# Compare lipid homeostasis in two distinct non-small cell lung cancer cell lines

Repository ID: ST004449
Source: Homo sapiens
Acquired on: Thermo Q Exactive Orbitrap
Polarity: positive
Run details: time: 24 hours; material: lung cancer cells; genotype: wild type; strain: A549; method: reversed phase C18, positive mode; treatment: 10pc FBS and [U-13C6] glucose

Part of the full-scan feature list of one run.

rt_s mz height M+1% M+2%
662 722.5296 4.0e5 - -
662 828.5531 3.9e5 - -
662 670.6056 3.2e5 - -
662 720.5231 3.1e5 - -
662 344.9838 3.0e5 - -
662 397.3101 2.9e5 - -
663 800.5176 4.4e5 - -
663 933.6127 4.1e5 - -
663 828.6195 3.8e5 - -
663 528.4983 3.7e5 - -
663 957.5427 2.7e5 - -
663 761.6690 2.7e5 - -
663 497.3808 3.4e6 35 -
663 907.9128 2.7e5 - -
664 469.3282 1.3e6 32 -
664 784.5110 1.3e6 - -
664 767.5754 1.2e6 44 46
664 776.5181 1.2e6 46 -
664 881.7568 7.6e5 - -
664 644.5599 7.6e5 53 -
664 806.4928 3.4e5 - -
664 662.5110 3.2e5 - -
664 641.4783 2.7e5 - -
665 763.5610 1.9e6 69 98
665 553.3888 1.8e6 31 -
665 761.5505 1.7e6 - -
665 762.5579 1.5e6 - -
665 760.5477 1.3e6 - -
665 749.6010 1.0e6 - -
665 751.6065 6.0e5 - -
665 691.5001 5.8e5 - -
665 810.4781 5.0e5 51 36
665 813.4892 4.5e5 - -
665 367.1095 2.8e5 - -
666 745.5873 3.2e6 43 48
666 744.5844 2.6e6 - -
666 627.2860 1.8e6 31 -
666 724.7033 1.5e6 55 -
666 647.6435 8.5e5 - -
666 723.7081 3.8e5 - -
666 858.5241 3.8e5 - -
666 803.5955 2.9e5 - -
666 827.5920 2.5e5 - -
667 517.4457 2.1e6 - -
667 664.5270 1.8e6 43 17
667 743.6757 1.7e6 - -
667 667.5370 1.6e6 35 -
667 620.5560 8.2e5 35 -
667 632.2420 5.9e5 - -
667 774.5656 5.7e5 - -
667 712.4909 4.7e5 - -
667 622.5664 4.2e5 - -
667 589.3733 3.9e5 - -
667 673.5569 3.9e5 - -
667 384.3251 3.1e5 - -
667 329.2419 3.0e5 - -
667 729.6564 2.8e5 - -
667 778.5792 2.8e5 - -
667 331.2473 2.5e5 - -
668 788.5428 2.3e6 49 30
668 815.5518 1.5e6 - -
668 834.5244 1.3e6 52 -
668 688.4904 9.6e5 45 -
668 817.5547 5.6e5 58 -
668 682.4806 4.2e5 - -
668 582.5440 3.8e5 - -
668 602.4880 3.2e5 - -
668 512.3994 3.2e5 - -
668 329.1932 3.0e5 - -
668 675.5630 2.9e5 - -
668 861.5335 2.9e5 - -
668 383.3299 2.7e5 - -
668 915.9411 2.6e5 - -
668 693.5748 2.5e5 - -
668 461.3615 2.4e5 - -
669 535.3654 1.1e6 - -
669 758.7121 1.0e6 57 -
669 753.6135 5.8e5 - -
669 838.5392 4.4e5 - -
669 804.5524 2.9e6 - -
669 830.5494 1.2e6 - -
669 937.5632 9.5e5 - -
669 656.2981 9.4e5 - -
669 814.5462 8.5e5 - -
669 930.6117 7.8e5 58 -
669 933.6162 5.6e5 - -
669 941.5783 5.4e5 - -
669 750.6029 4.7e5 - -
669 752.6098 4.3e5 - -
669 592.5766 2.8e5 - -
669 381.0784 2.4e5 - -
670 657.2337 2.4e6 81 -
670 938.5689 2.1e6 50 -
670 935.5581 1.9e6 - -
670 664.5858 9.2e5 - -
670 826.5348 8.3e5 - -
670 641.5501 7.8e5 47 36
670 368.3878 7.2e5 - -
670 680.3107 6.2e5 - -
670 1265.8477 6.0e5 80 -
670 960.5521 5.4e5 - -
670 793.5602 5.1e5 65 -
670 670.6049 4.3e5 - -
670 957.5424 4.3e5 - -
670 983.5208 4.1e5 109 -
670 945.5896 3.4e5 - -
670 682.3174 2.9e5 - -
671 691.5736 1.5e6 45 -
671 521.3805 1.2e6 29 -
671 564.4280 1.1e6 - -
671 658.2376 8.1e5 - -
671 886.6749 7.9e5 45 -
671 554.5131 7.6e5 - -
671 511.3964 6.5e5 - -
671 274.0915 4.8e5 - -
671 946.5920 4.6e5 89 90
671 671.2804 4.4e5 - -
671 672.2848 3.9e5 - -
671 292.1020 3.7e5 - -
671 663.2531 3.7e5 188 -
671 616.5630 3.6e5 - -
671 922.7388 3.4e5 - -
671 261.0875 3.4e5 - -
671 943.5842 3.3e5 - -
671 822.6147 3.3e5 - -
671 669.2732 3.2e5 - -
671 865.6950 3.0e5 - -
671 834.5662 2.6e5 - -
672 743.5299 2.3e6 42 24
672 355.2833 1.0e6 - -
672 806.5542 9.9e5 - -
672 327.2522 5.4e5 - -
672 746.5407 4.4e5 - -
672 674.2902 4.4e5 - -
673 740.5189 3.4e6 - -
673 916.5785 3.3e6 46 -
673 923.6013 1.0e6 - -
673 816.5538 9.3e5 - -
673 749.5495 8.6e5 - -
673 531.4611 5.3e5 - -
674 638.5788 3.4e6 - -
674 282.0494 1.3e6 - -
674 371.2635 1.2e6 - -
674 924.6039 1.1e6 67 94
674 906.6017 1.1e6 - -
674 909.6135 9.8e5 69 39
674 636.4953 9.0e5 50 -
674 751.5542 7.9e5 - -
674 617.5487 5.6e5 - -
674 225.0600 5.2e5 - -
674 209.0114 4.8e5 - -
674 494.5647 3.1e5 - -
674 699.6027 3.1e5 - -
674 639.5825 3.4e6 - -
674 620.5995 3.3e6 44 55
674 892.5849 3.1e6 56 48
674 643.5959 2.8e6 - -
674 617.5894 2.0e6 - -
674 615.5830 1.7e6 - -
674 900.6060 1.1e6 73 89
674 648.6117 1.1e6 53 -
674 747.5405 7.3e5 - -
674 688.5260 6.9e5 - -
674 650.6198 5.7e5 - -
674 276.8426 3.6e5 - -
675 1428.1230 3.3e6 104 58
675 741.6086 3.0e6 44 92
675 616.5863 3.0e6 - -
675 745.6220 2.0e6 53 82
675 1414.1664 1.9e6 - -
675 614.5787 1.9e6 - -
675 724.5575 1.8e6 - -
675 1416.1752 1.4e6 70 89
675 613.5764 1.1e6 - -
675 815.5896 1.1e6 - -
675 624.6118 1.1e6 52 -
675 1076.8367 1.1e6 150 -
675 816.5934 1.0e6 - -
675 1439.1591 9.5e5 98 -
675 898.6040 9.2e5 79 -
675 897.5998 8.4e5 - -
675 749.6345 8.4e5 - -
675 1411.1628 8.0e5 - -
675 762.6216 7.7e5 40 -
675 904.6259 7.5e5 47 -
675 726.0572 7.0e5 - -
675 801.5401 6.6e5 - -
675 714.5063 5.9e5 - -
675 1442.1656 5.8e5 89 87
675 693.5530 5.2e5 - -
675 646.4776 3.8e5 - -
675 626.6195 3.8e5 - -
676 690.5416 1.9e6 57 21
676 607.5559 1.8e6 - -
676 817.5959 1.3e6 - -
676 661.5251 1.2e6 - -
676 868.5899 9.0e5 52 66
676 1434.1413 8.8e5 91 -
676 1067.6713 6.4e5 - -
676 823.6179 6.2e5 - -
